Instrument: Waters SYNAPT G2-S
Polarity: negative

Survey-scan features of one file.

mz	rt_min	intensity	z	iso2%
245.114	1.32	9.9e2	-	-
257.077	1.32	8.9e2	-	-
151.001	1.32	5.3e2	-	-
267.015	1.32	3.0e2	-	-
123.008	1.32	3.0e2	-	-
177.041	1.32	1.8e2	-	-
186.929	1.38	1.0e3	-	-
323.038	1.38	9.1e2	-	-
289.056	1.38	8.3e2	-	-
267.096	1.38	7.8e2	-	-
172.062	1.38	4.5e2	-	-
229.118	1.38	4.4e2	-	-
463.017	1.38	3.8e2	-	-
164.927	1.38	3.1e2	-	-
133.051	1.45	1.4e3	-	-
168.030	1.45	8.1e2	-	-
286.983	1.45	5.6e2	-	-
384.028	1.45	4.3e2	-	-
146.025	1.45	4.2e2	-	-
263.103	1.45	3.5e2	-	-
176.900	1.45	2.6e2	-	-
198.040	1.51	6.6e2	-	-
102.056	1.51	6.0e2	-	-
122.061	1.51	5.9e2	-	-
210.039	1.51	5.1e2	-	-
130.966	1.51	5.0e2	-	-
344.070	1.51	4.9e2	-	-
174.956	1.57	8.6e2	-	-
145.931	1.57	7.4e2	-	-
135.031	1.57	6.5e2	-	-
112.985	1.57	5.8e2	-	-
206.976	1.57	5.7e2	-	-
211.022	1.57	2.8e2	-	-
339.031	1.65	9.9e2	-	-
234.991	1.65	8.0e2	-	-
317.049	1.65	7.7e2	-	-
246.043	1.65	6.9e2	-	-
101.941	1.65	3.9e2	-	-
439.015	1.65	3.9e2	-	-
289.055	1.71	1.3e3	-	-
356.062	1.71	1.1e3	-	-
154.050	1.79	1.4e3	-	-
141.019	1.79	1.3e3	-	-
173.046	1.84	1.3e3	-	-
175.061	1.84	9.9e2	-	-
249.062	1.84	9.6e2	-	-
300.052	1.93	1.3e3	-	-
417.100	1.93	1.2e3	-	-
389.090	1.93	9.4e2	-	-
366.082	1.98	1.5e3	-	-
231.086	1.98	1.5e3	-	-
157.013	1.98	6.2e2	-	-
443.117	2.04	1.6e3	-	-
565.115	2.04	1.6e3	-	-
199.061	2.04	1.6e3	-	-
290.069	2.04	1.4e3	-	-
195.029	2.04	1.4e3	-	-
225.076	2.04	1.1e3	-	-
297.057	2.04	1.0e3	-	-
185.044	2.04	1.0e3	-	-
288.053	2.04	9.6e2	-	-
345.117	2.04	7.5e2	-	-
351.069	2.04	7.5e2	-	-
405.138	2.04	7.3e2	-	-
447.184	2.13	1.6e3	-	-
403.122	2.13	1.2e3	-	-
445.170	2.13	9.2e2	-	-
180.066	2.13	8.3e2	-	-
433.168	2.13	6.5e2	-	-
455.118	2.18	1.5e3	-	-
176.028	2.18	1.4e3	-	-
511.108	2.18	1.4e3	-	-
129.056	2.18	1.1e3	-	-
485.129	2.18	1.0e3	-	-
169.086	2.18	9.2e2	-	-
253.070	2.18	8.3e2	-	-
391.159	2.27	1.4e3	-	-
287.149	2.27	1.3e3	-	-
265.072	2.27	1.1e3	-	-
467.115	2.27	1.1e3	-	-
331.012	2.32	1.4e3	-	-
221.045	2.32	1.3e3	-	-
457.169	2.32	7.8e2	-	-
387.092	2.32	7.7e2	-	-
284.024	2.32	6.4e2	-	-
303.054	2.41	1.6e3	-	-
209.082	2.41	1.5e3	-	-
301.002	2.41	1.4e3	-	-
417.138	2.41	1.3e3	-	-
409.112	2.41	1.2e3	-	-
305.105	2.41	1.1e3	-	-
349.132	2.41	9.7e2	-	-
453.140	2.41	6.1e2	-	-
313.038	2.47	1.3e3	-	-
457.154	2.47	1.1e3	-	-
219.065	2.47	8.2e2	-	-
459.184	2.47	6.0e2	-	-
197.082	2.53	1.6e3	-	-
313.091	2.53	1.4e3	-	-
235.060	2.53	9.8e2	-	-
